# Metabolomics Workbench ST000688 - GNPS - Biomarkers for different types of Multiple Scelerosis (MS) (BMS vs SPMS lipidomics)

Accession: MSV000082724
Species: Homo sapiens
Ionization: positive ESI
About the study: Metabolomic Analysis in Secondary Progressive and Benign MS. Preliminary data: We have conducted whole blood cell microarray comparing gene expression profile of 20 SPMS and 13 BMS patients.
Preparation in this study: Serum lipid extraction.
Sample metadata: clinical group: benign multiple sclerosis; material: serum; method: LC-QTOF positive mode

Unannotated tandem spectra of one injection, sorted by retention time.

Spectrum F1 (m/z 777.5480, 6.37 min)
(777.5399,100.0); (772.5146,0.7); (737.4395,2.2); (664.2700,1.6);
(649.9240,1.8); (649.4213,5.4); (637.4180,2.2); (605.5471,0.7);
(576.5062,1.6); (575.5007,6.3); (521.3026,0.7); (509.2997,0.9);
(503.3295,2.1); (502.3268,16.7); (490.7928,0.9); (490.2939,1.5);
(479.3307,1.2); (478.3277,13.2); (478.2583,1.3); (443.2548,0.9);
(419.2536,0.8); (184.0732,2.0)

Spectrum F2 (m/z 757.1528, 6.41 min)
(755.1500,2.3); (575.5040,1.9); (185.0760,9.7); (184.0730,100.0);
(125.0014,1.5)

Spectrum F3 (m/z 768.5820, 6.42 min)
(768.5873,100.0); (766.1144,0.5); (759.5685,0.6); (751.5464,2.5);
(709.4786,0.8); (627.5253,14.5); (626.5215,1.8); (625.5159,1.4);
(599.5042,0.9); (585.4858,0.6); (579.5333,35.6); (327.2883,0.9);
(185.0749,0.6); (184.0729,25.4)

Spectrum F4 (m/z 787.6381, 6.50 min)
(785.0581,4.9); (187.0802,4.4); (186.0774,34.0); (185.0761,47.3);
(184.0731,100.0); (124.9995,2.6)

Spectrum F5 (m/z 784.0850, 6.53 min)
(782.0616,17.0); (601.5179,2.1); (528.3447,1.3); (522.3542,2.3);
(496.3395,3.4); (185.1570,2.3); (184.9567,10.6); (184.7904,1.3);
(184.0728,100.0); (125.0000,8.7); (86.0978,4.2)

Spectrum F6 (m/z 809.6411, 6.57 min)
(806.9808,7.1); (185.0758,31.7); (184.0729,100.0); (124.9998,4.4);
(86.0975,1.7)

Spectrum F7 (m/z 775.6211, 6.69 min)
(773.0812,4.9); (757.5374,6.6); (634.5260,28.9); (509.2859,4.3);
(391.2791,40.1); (390.2773,46.7); (386.2772,100.0); (385.2735,85.5);
(187.0802,3.2); (186.0774,24.5); (185.0760,33.7); (184.0730,92.1)

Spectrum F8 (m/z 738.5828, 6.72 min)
(738.5823,100.0); (736.1741,0.7); (679.4604,1.1); (597.5201,2.7);
(583.5023,1.1); (498.3052,0.7); (187.0816,2.0); (186.0771,7.3);
(185.0764,10.1); (184.0725,16.4)

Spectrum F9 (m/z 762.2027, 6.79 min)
(760.5850,1.1); (760.1376,5.3); (497.3450,1.1); (186.0778,19.5);
(185.0760,44.5); (184.0731,100.0); (124.9999,5.2); (86.0977,2.0)

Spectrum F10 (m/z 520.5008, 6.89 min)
(520.5082,100.0); (502.4942,5.5); (490.4959,4.5); (282.2788,11.6);
(264.2691,83.4); (254.2477,1.2); (252.2690,7.3); (250.2492,1.3);
(236.2371,16.6); (224.2354,1.2); (121.1001,1.3)

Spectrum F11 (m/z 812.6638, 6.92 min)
(809.9884,9.2); (525.3754,1.5); (186.0781,23.5); (185.0762,50.2);
(184.0735,100.0); (125.0001,4.7); (86.0979,1.9)

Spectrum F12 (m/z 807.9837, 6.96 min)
(805.9952,1.6); (805.9536,2.0); (786.5999,1.3); (749.5095,100.0);
(651.5374,1.1); (625.5165,79.5); (603.5359,19.0); (524.3138,1.2);
(465.2384,1.9); (184.0735,19.6); (146.9813,10.9); (86.0972,1.8)

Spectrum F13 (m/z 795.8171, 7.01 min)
(793.0408,1.9); (788.6074,2.2); (787.6030,10.7); (786.5992,9.4);
(655.5549,1.6); (654.5513,31.5); (653.5493,1.9); (185.0757,11.3);
(184.0727,100.0); (124.9989,2.0)

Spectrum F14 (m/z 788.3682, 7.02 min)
(786.0684,9.9); (526.3776,1.6); (525.3747,1.7); (186.0772,27.6);
(185.0752,53.6); (184.0726,100.0); (124.9996,5.9); (86.0973,2.5)

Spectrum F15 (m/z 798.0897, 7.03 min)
(798.0855,11.0); (796.0495,1.1); (788.6061,4.6); (787.6038,24.2);
(786.6006,21.2); (750.5101,2.5); (749.5103,2.8); (657.5685,1.2);
(626.5174,1.9); (625.5136,2.3); (603.5342,1.0); (503.3325,1.0);
(502.3283,2.3); (186.0777,3.4); (185.0760,11.6); (184.0726,100.0);
(124.9990,2.5)

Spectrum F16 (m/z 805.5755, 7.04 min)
(805.5746,100.0); (803.4888,0.8); (802.9871,1.4); (765.4713,1.2);
(746.5330,1.8); (746.4838,0.9); (665.4500,1.3); (664.2683,1.2);
(663.9402,1.9); (663.4384,5.1); (622.5502,1.0); (603.5338,5.2);
(507.3594,0.9); (506.3590,10.2); (506.2888,0.6); (504.3446,0.6);
(504.3090,0.9); (503.3306,1.3); (502.3279,12.9); (447.2874,0.6);
(185.0768,0.6); (184.0724,2.9)

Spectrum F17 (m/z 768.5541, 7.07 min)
(768.5619,86.0); (627.5349,100.0); (341.3043,10.9); (184.0726,9.9)

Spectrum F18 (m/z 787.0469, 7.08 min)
(785.0680,5.3); (784.0688,2.1); (525.3748,1.1); (524.3721,1.8);
(185.0751,21.5); (184.0728,100.0); (124.9998,6.0); (86.0972,2.6)

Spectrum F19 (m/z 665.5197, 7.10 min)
(665.5134,100.0); (648.5523,3.3); (647.5062,4.4); (647.4545,2.2);
(630.5392,3.3); (591.4691,1.6); (385.2692,2.3); (349.2198,2.0);
(339.2861,1.6); (337.2723,12.4); (311.2357,7.5); (309.2223,1.0);
(293.2232,1.8); (291.2137,0.7); (282.2781,2.9); (269.2335,1.1);
(265.1963,1.1); (264.2695,29.4); (252.2705,6.4); (213.1628,1.0);
(157.0988,1.1); (147.1170,0.8)

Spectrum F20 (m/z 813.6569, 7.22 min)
(810.9997,11.3); (525.3748,2.6); (524.3701,1.9); (185.0750,39.4);
(184.0726,100.0); (124.9996,6.1); (86.0973,2.4)

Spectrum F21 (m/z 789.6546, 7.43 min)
(787.0746,9.2); (525.3751,1.8); (185.0760,36.3); (184.0732,100.0);
(125.0001,5.0); (86.0978,1.8)

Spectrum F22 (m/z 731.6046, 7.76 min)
(713.5712,8.4); (590.5613,27.4); (589.5482,1.8); (467.3352,2.0);
(463.3020,4.0); (462.3046,4.3); (448.3205,2.0); (393.2968,45.5);
(392.2933,38.9); (368.3288,2.8); (342.3048,1.7); (340.2931,100.0);
(339.2889,88.6); (308.2994,4.1); (307.2988,2.6); (295.3261,4.2);
(294.3156,4.1); (265.2531,2.5); (184.0733,22.5); (124.1203,1.9)

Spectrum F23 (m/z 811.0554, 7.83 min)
(809.0729,3.0); (809.0327,3.3); (793.6688,7.5); (792.6720,6.1);
(787.6628,8.0); (752.5853,87.7); (752.5333,4.6); (751.5796,84.9);
(750.5801,25.2); (734.6026,2.6); (630.6216,3.5); (628.5919,38.3);
(628.5330,4.8); (627.5876,56.5); (626.5862,44.2); (605.5956,2.4);
(586.6024,2.4); (264.2688,3.1); (185.0784,3.9); (184.0729,100.0);
(146.9812,4.7); (125.0014,2.2)

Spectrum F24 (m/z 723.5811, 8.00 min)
(723.5783,100.0); (664.4788,0.8); (663.4482,11.2); (617.5108,7.2);
(612.6060,0.6); (607.3817,2.4); (551.3276,3.7); (540.4752,2.4);
(528.3069,1.4); (495.2756,0.7); (426.8186,7.2); (426.3198,19.3);
(417.8213,1.8); (417.3145,5.6); (413.8101,1.2); (413.3093,1.5);
(396.7849,0.9); (339.2906,1.2); (314.2786,0.8); (313.2729,2.7);
(308.2184,0.8); (262.2491,1.1)

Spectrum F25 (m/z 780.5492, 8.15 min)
(780.5513,100.0); (778.1472,1.9); (721.4755,16.4); (618.6161,7.7);
(602.6205,7.6); (600.6060,21.0); (597.4847,13.1); (588.6102,3.4);
(575.5005,3.1); (282.2788,3.8); (264.2675,41.8); (252.2673,3.4);
(250.2524,5.3); (146.9806,1.7)

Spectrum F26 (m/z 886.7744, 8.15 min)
(886.7728,100.0); (883.9031,0.8); (827.5640,0.6); (826.6863,0.9);
(823.6663,5.4); (815.6960,3.9); (764.5954,13.4); (640.5997,15.0);
(198.0876,2.7); (86.0968,4.8)

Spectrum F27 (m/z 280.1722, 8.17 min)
(206.0894,12.6); (205.0855,4.3); (150.0264,98.5); (149.0229,100.0);
(122.0313,4.5); (121.0284,5.3); (98.9755,1.1); (57.0715,1.1)

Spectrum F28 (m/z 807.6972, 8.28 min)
(807.6926,100.0); (805.0782,0.9); (804.9601,0.7); (749.5106,1.2);
(748.6181,14.4); (748.5609,10.0); (748.4954,4.4); (747.4918,0.6);
(625.5148,0.8); (624.6245,4.9); (624.5698,5.7); (624.5035,3.0);
(623.5070,0.5); (602.5182,0.6); (600.6031,1.1); (594.6136,0.6);
(185.0745,0.6); (184.0725,4.5); (146.9806,0.6)

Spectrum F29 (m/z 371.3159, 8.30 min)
(371.3144,53.3); (355.0685,78.7); (285.0085,18.6); (281.0475,35.9);
(268.9738,9.7); (268.2672,3.9); (268.0003,1.9); (266.9988,100.0);
(265.0194,4.8); (259.1902,25.7); (250.9668,3.8); (241.1775,9.2);
(149.0451,8.7); (147.0641,5.0); (129.0704,4.0); (129.0535,23.2);
(111.0453,6.2); (101.0599,8.3); (81.0706,2.1); (73.0487,21.1);
(71.0877,4.0); (57.0692,2.7)

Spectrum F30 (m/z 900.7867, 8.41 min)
(900.7898,100.0); (897.8871,0.8); (841.6090,11.3); (840.6981,0.8);
(829.7141,5.8); (717.6163,2.2); (695.6352,0.5); (198.0887,3.0);
(184.0729,1.7); (86.0974,6.1)

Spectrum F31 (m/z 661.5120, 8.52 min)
(661.5173,100.0); (643.6406,2.5); (643.6124,3.3); (587.5299,1.6);
(542.9229,3.1); (292.2945,0.6); (282.2744,1.7); (264.2687,7.6);
(262.2748,1.1); (262.2531,2.1)

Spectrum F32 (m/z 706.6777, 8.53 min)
(706.6812,100.0); (689.5708,16.6); (671.5685,4.3); (647.5404,5.9);
(630.6144,2.9); (601.5140,2.9); (573.4845,12.7); (545.4565,17.4);
(519.4408,29.1); (517.4230,45.9); (491.4101,16.7); (489.3925,55.9);
(463.3781,20.4); (435.3442,20.0); (411.3461,29.7); (409.3306,70.4);
(407.3143,6.5); (263.2356,3.6); (261.2218,3.7); (184.0722,5.3);
(135.1164,2.7); (59.0625,16.3)

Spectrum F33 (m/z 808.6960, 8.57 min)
(808.7000,100.0); (773.6628,3.5); (749.5073,50.8); (646.6512,3.2);
(628.6404,6.1); (625.5161,35.8); (603.5337,7.8); (264.2685,12.5);
(184.0732,12.5); (146.9815,4.9)

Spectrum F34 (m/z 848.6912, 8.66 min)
(848.6885,100.0); (845.9258,1.4); (831.6735,0.7); (823.6505,0.7);
(819.6566,0.6); (819.1446,0.8); (818.5994,0.8); (790.5819,1.1);
(790.4803,1.0); (789.5740,14.1); (789.4835,1.8); (788.6021,4.3);
(782.5706,1.9); (757.1535,0.6); (684.6281,6.0); (665.5896,2.0);
(643.6065,1.6); (601.5307,1.1); (551.4270,1.1); (546.3526,0.8);
(184.0722,5.5); (146.9819,0.8)

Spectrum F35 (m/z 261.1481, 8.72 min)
(242.9725,3.4); (226.1917,13.1); (201.0624,34.0); (201.0265,9.3);
(200.0612,9.3); (177.0453,8.7); (160.0339,19.3); (160.0001,37.2);
(159.0466,11.0); (158.9992,26.1); (158.0115,2.7); (141.0368,10.0);
(141.0031,25.5); (140.9859,10.4); (140.0030,36.9); (129.0503,9.9);
(116.9875,7.1); (99.9796,24.3); (99.0079,8.7); (98.9748,100.0)

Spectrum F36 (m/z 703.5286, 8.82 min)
(703.5280,100.0); (701.3824,0.5); (685.6401,1.5); (685.5627,1.7);
(684.6265,2.5); (643.6277,1.1); (447.3618,0.6); (335.2191,4.8);
(184.0721,28.6); (149.1354,0.5); (86.0960,0.6)

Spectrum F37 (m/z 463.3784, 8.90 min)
(463.3770,100.0); (446.1227,14.2); (433.3218,2.8); (430.0948,9.8);
(263.2357,4.4); (127.1109,2.7); (123.1183,2.2); (107.0884,2.8);
(93.0683,1.3); (88.1101,0.6); (81.0705,2.4)

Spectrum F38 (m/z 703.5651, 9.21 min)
(701.3257,4.0); (686.5608,8.2); (685.5557,25.6); (680.6241,100.0);
(632.4797,5.9); (615.4743,39.8); (614.4671,7.2); (603.4730,4.3);
(599.4459,4.2); (585.4624,4.1); (475.3816,4.6); (344.2609,6.4);
(343.2607,5.4); (335.2185,16.7); (317.2094,6.2); (247.1301,5.7);
(184.0727,50.9)

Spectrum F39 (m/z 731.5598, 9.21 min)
(731.5561,100.0); (713.7208,0.9); (699.6667,0.9); (671.5828,1.7);
(629.5437,1.6); (578.5225,2.1); (550.4962,1.9); (468.4156,0.9);
(438.3677,3.0); (437.3600,1.2); (412.3383,0.9); (185.0728,1.1);
(184.0725,13.7); (74.0970,0.8)

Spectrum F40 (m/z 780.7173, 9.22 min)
(780.7198,98.4); (763.6397,7.1); (745.6252,10.0); (741.6046,50.2);
(721.4775,100.0); (680.6268,6.3); (679.6180,18.6); (640.6301,28.3);
(597.4864,78.9); (577.5188,63.3); (575.5038,23.1); (551.5009,7.9);
(523.4663,19.8); (507.4025,6.4); (502.4969,10.6); (495.4417,8.7);
(482.2853,7.1); (465.2450,5.8); (264.2679,12.9); (184.0726,24.9);
(146.9818,14.0); (88.1122,6.2)

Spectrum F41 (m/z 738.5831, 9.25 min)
(738.5774,71.5); (680.6210,76.4); (605.5406,15.6); (577.5090,89.1);
(576.5073,42.1); (551.4938,18.8); (549.4793,51.0); (548.4741,23.7);
(521.4462,33.1); (520.4434,23.5); (493.4165,52.7); (492.4133,44.1);
(491.4065,13.5); (467.4018,19.2); (465.3853,66.0); (464.3815,62.6);
(463.3778,21.4); (441.3839,100.0); (440.3809,99.7); (439.3733,92.3);
(438.3662,50.2); (437.3628,20.3)

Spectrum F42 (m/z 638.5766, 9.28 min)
(621.6187,5.5); (621.3060,7.9); (620.6607,100.0); (619.6597,2.6);
(603.5373,8.6); (582.2472,2.5); (370.3950,14.0); (369.3933,18.4);
(368.3873,10.1); (355.0715,3.3); (339.2888,8.1); (311.2930,10.1);
(297.3338,3.3); (288.3177,7.4); (287.3148,10.5); (286.3153,2.2);
(283.2610,7.2); (281.2881,4.8); (270.3080,10.3); (269.3035,47.3);
(268.2994,35.6); (109.0999,2.7)

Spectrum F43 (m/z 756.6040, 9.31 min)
(756.6108,100.0); (754.1885,0.6); (754.1635,0.6); (714.6018,0.8);
(697.4845,0.5); (696.5851,24.6); (636.5424,0.5); (502.4953,1.3);
(500.4835,1.1); (474.4644,1.2); (416.3087,0.7); (415.3072,0.6);
(397.2954,2.0); (373.2643,0.8); (355.2527,4.9); (337.2415,13.3);
(264.2690,3.1); (262.2532,1.8); (236.2363,1.3); (184.0729,5.2)

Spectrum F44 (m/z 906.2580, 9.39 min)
(906.2620,100.0); (889.2341,1.4); (871.7349,0.7); (651.1497,0.6);
(577.1254,0.7); (503.1103,2.0); (429.0895,20.1); (415.0356,1.2);
(359.0291,1.1); (355.0708,13.7); (341.0179,4.4); (299.0631,0.9);
(295.1025,1.2); (281.0510,3.4); (266.9986,0.8); (239.0943,0.6);
(221.0845,3.3); (207.0316,0.7); (184.0731,4.3)

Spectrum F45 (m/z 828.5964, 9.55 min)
(828.5955,100.0); (811.6804,20.6); (810.7712,5.8); (770.6385,47.3);
(769.4766,7.1); (743.6172,20.3); (645.4888,7.4); (599.5018,13.5);
(597.4860,17.1); (585.4860,9.8); (571.4733,7.2); (564.5408,7.7);
(564.5295,4.2); (557.4577,7.5); (548.5400,5.2); (547.4709,5.0);
(546.5233,5.7); (543.4425,7.7); (533.4561,19.8); (531.4388,41.0);
(317.2488,3.8); (184.0726,11.6)

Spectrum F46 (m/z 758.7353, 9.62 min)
(758.7309,8.6); (756.1295,2.2); (502.4972,2.9); (264.2682,2.9);
(184.0725,100.0); (124.9992,1.8)

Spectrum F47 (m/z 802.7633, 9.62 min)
(802.7609,100.0); (785.6656,14.4); (784.7520,57.9); (601.5176,50.4);
(575.5007,17.2); (573.4851,26.7); (561.4849,15.8); (547.4716,15.0);
(545.4554,40.0); (543.4397,11.1); (522.5229,26.4); (519.4370,13.5);
(517.4251,15.0); (507.4404,18.1); (505.4250,18.6); (502.4948,11.6);
(495.4395,15.8); (493.4228,39.0); (491.4088,27.1); (481.4249,29.0);
(264.2676,17.4); (184.0725,31.7)

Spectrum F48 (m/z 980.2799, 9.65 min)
(980.2778,100.0); (963.2495,1.9); (822.6674,0.6); (503.1062,10.9);
(429.0881,13.9); (415.0355,2.3); (369.1213,1.1); (359.0282,1.1);
(355.0689,9.6); (341.0174,3.4); (299.0607,2.1); (295.1031,1.6);
(281.0505,7.6); (221.0836,3.6); (207.0319,0.7); (147.0643,0.5)

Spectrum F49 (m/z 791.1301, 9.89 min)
(774.6720,23.7); (773.7649,11.8); (773.5656,17.8); (756.6596,17.6);
(606.5620,21.0); (575.5015,15.3); (552.5084,100.0); (551.5187,15.0);
(551.4921,25.0); (547.4697,39.8); (546.4610,9.9); (521.4526,19.4);
(519.4476,63.0); (518.4227,38.7); (495.4361,47.4); (494.4366,21.3);
(493.4292,14.2); (491.4104,35.4); (491.3777,18.9); (478.3401,9.3);
(461.2958,9.1); (184.0729,33.8)

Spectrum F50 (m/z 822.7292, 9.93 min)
(822.7333,100.0); (805.7034,4.8); (605.5316,5.0); (604.5311,4.5);
(603.5281,2.7); (579.5172,2.7); (578.5154,3.6); (577.5034,6.6);
(576.4972,4.3); (575.4929,3.7); (550.4828,2.7); (549.4731,8.1);
(548.4700,5.7); (547.4630,4.7); (546.4590,2.3); (526.4815,3.3);
(525.4703,6.3); (524.4648,8.2); (523.4619,10.1); (522.4533,7.2);
(521.4491,4.8); (520.4454,3.4)

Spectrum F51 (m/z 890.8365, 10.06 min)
(890.8258,100.0); (873.7501,1.5); (872.8500,2.3); (872.8243,0.8);
(853.7256,5.1); (835.7155,0.9); (631.5667,1.1); (626.6047,1.2);
(612.6041,1.6); (610.5896,10.4); (608.5944,2.0); (603.5336,12.1);
(597.4877,1.7); (577.5192,3.5); (575.5017,5.8); (573.4848,0.8);
(571.4744,0.8); (541.4660,0.8); (523.4570,1.2); (264.2684,4.5);
(262.2520,4.3); (88.1128,10.1)

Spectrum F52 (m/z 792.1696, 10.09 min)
(707.2726,11.8); (603.5346,41.6); (577.5206,17.7); (575.5023,100.0);
(551.5009,38.1); (549.4863,29.9); (547.4677,55.9); (523.4650,6.7);
(521.4551,67.8); (519.4362,77.5); (495.4384,59.3); (493.4607,4.9);
(493.4220,67.3); (493.3855,22.9); (491.3995,26.1); (285.2365,7.5);
(262.2530,2.4); (186.0776,6.0); (184.0718,20.4); (130.1565,1.7)

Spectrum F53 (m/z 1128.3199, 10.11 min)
(1128.3162,100.0); (1111.2909,3.2); (651.1447,0.6); (577.1271,1.1);
(503.1066,4.3); (429.0884,12.7); (415.0380,1.4); (369.1205,1.4);
(355.0695,11.2); (341.0167,1.8); (299.0608,0.9); (295.1029,1.9);
(281.0502,3.6); (221.0833,3.2)

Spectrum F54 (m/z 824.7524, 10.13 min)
(824.7513,100.0); (807.7266,1.6); (607.5464,2.3); (606.5419,2.4);
(605.5424,1.6); (580.5275,1.4); (579.5167,9.5); (578.5112,11.5);
(577.5094,8.2); (576.5081,3.1); (553.5013,1.6); (552.4951,3.3);
(551.4844,11.6); (550.4819,12.6); (549.4781,9.1); (548.4764,3.5);
(527.4838,6.3); (526.4810,12.2); (525.4758,14.7); (524.4673,10.3);
(523.4622,6.8); (522.4580,3.3)

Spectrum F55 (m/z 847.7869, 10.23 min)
(830.7303,26.2); (812.7178,8.1); (604.5375,7.7); (603.5339,3.3);
(602.5228,34.7); (601.5190,12.0); (578.5219,13.6); (577.5165,6.4);
(576.5068,47.9); (575.5029,22.2); (574.4913,100.0); (573.4873,44.8);
(552.5067,48.4); (551.5028,26.4); (550.4909,63.5); (549.4875,35.3);
(548.4755,41.7); (547.4719,21.6); (546.4589,3.3); (314.2775,3.6);
(313.2734,5.7); (261.2210,5.4)

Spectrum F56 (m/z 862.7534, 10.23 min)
(855.7402,16.5); (845.7492,27.9); (603.5246,83.4); (602.5220,42.6);
(601.5186,16.1); (599.5021,11.7); (591.5248,20.2); (590.5222,18.3);
(589.5084,36.6); (588.5052,26.2); (587.5018,6.2); (582.5152,5.1);
(577.5092,37.8); (576.5046,36.7); (575.4991,24.3); (574.4868,8.5);
(573.4849,5.3); (565.5081,93.5); (564.5056,69.2); (563.4952,100.0);
(562.4896,73.0); (561.4859,22.9)

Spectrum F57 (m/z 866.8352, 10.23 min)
(866.8280,100.0); (863.9489,1.4); (624.5020,1.4); (612.6033,1.8);
(602.5200,1.2); (586.5912,27.3); (586.4890,1.3); (584.5759,2.0);
(584.4690,1.6); (564.5074,1.3); (562.4907,1.3); (364.3547,1.5);
(264.2677,22.2); (262.2510,2.4); (250.2510,1.2); (236.2361,6.2)

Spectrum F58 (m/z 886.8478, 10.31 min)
(883.9250,2.6); (869.7602,39.5); (851.7499,4.8); (627.5346,4.3);
(615.5342,3.4); (613.5189,7.1); (606.6185,1.8); (603.5334,5.0);
(601.5188,58.3); (599.5033,62.3); (591.5336,12.9); (589.5182,100.0);
(587.5034,64.7); (575.5036,5.3); (573.4874,2.5); (563.5025,5.2);
(561.4875,2.2); (339.2884,2.1); (337.2736,1.9); (327.2887,1.8);
(263.2361,4.8); (261.2202,2.3)

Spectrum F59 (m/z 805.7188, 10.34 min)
(805.7273,100.0); (803.1260,1.0); (747.4979,0.8); (605.5515,3.2);
(577.5205,23.8); (551.5042,7.1); (549.4885,23.3); (523.4724,31.6);
(521.4540,3.9); (313.2766,1.2); (265.2529,1.3); (239.2375,0.8);
(184.0738,1.3); (95.0861,0.7)

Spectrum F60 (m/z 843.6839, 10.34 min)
(843.6831,100.0); (841.1016,1.4); (827.7168,15.1); (825.7454,2.0);
(615.6293,4.7); (614.6245,1.1); (601.5127,2.6); (599.5200,1.3);
(587.5946,19.6); (587.4993,2.8); (586.5939,8.7); (577.5145,1.9);
(573.4839,1.2); (565.5224,1.7); (563.4975,1.2); (561.4897,1.6);
(523.4749,1.7); (365.3598,1.3); (364.3571,1.5); (265.2722,9.5);
(264.2678,19.4); (236.2377,2.0)

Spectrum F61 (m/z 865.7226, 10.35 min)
(865.7319,100.0); (605.5418,1.1); (603.5355,20.5); (585.5347,1.2);
(585.4790,1.0); (583.5179,2.0); (582.5139,1.6); (578.5297,1.1);
(577.5189,24.6); (576.5082,1.0); (575.5037,34.5); (573.6685,1.1);
(551.5042,24.9); (549.4878,29.7); (547.4722,2.8); (523.4728,1.3);
(339.2870,1.2); (313.2737,2.1); (265.2527,2.6); (263.2392,1.3);
(239.2381,3.5); (237.2216,1.1)

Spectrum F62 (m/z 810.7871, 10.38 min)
(593.5476,1.4); (579.5301,1.4); (565.5182,21.7); (551.5032,45.4);
(537.4875,100.0); (523.4711,18.0); (509.4549,8.0); (239.2338,1.9);
(184.0723,4.5)

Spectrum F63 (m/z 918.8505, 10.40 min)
(918.8608,33.5); (615.8985,6.3); (614.8956,100.0); (614.6229,4.2);
(613.8917,75.8); (612.8843,6.3); (264.2682,4.1); (88.1126,2.5)
